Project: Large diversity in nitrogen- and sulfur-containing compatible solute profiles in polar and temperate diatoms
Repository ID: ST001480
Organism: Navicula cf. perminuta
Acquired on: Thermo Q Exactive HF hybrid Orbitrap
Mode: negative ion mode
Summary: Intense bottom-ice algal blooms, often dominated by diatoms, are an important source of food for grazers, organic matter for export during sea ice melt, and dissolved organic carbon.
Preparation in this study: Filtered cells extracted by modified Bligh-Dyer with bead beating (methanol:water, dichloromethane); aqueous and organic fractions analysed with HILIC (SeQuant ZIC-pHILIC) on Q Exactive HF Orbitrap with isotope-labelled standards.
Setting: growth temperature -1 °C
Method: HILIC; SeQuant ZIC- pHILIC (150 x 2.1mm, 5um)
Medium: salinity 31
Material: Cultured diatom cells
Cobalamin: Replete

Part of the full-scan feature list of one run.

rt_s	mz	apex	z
945	118.040	7.7e5	-
945	130.040	7.4e5	-
949	60.967	9.1e5	-
949	65.013	7.9e5	-
951	60.983	1.4e6	-
952	94.979	1.8e6	-
953	61.000	1.2e6	-
955	130.040	9.2e5	-
955	131.035	8.3e5	-
955	120.056	8.0e5	-
955	105.045	7.7e5	-
956	60.983	1.2e6	-
959	94.979	1.9e6	-
960	134.035	9.7e5	-
961	60.982	8.5e5	-
963	109.040	2.8e6	-
963	83.024	2.5e6	-
963	65.013	2.3e6	-
963	68.013	1.2e6	-
963	92.024	1.1e6	-
963	66.009	7.9e5	-
963	82.029	7.9e5	-
964	145.051	1.4e6	-
964	136.051	9.2e5	-
964	163.062	7.5e5	-
971	106.040	1.1e7	1
971	107.035	3.5e6	-
971	132.056	2.0e6	-
971	91.029	1.9e6	-
971	131.035	9.9e5	-
971	148.051	9.9e5	-
971	121.051	9.8e5	-
971	120.056	9.7e5	-
971	105.045	9.4e5	-
971	122.035	8.7e5	-
971	130.040	8.5e5	-
973	60.008	1.5e6	-
985	60.967	1.1e6	-
990	60.983	1.3e6	-
995	60.983	1.1e6	-
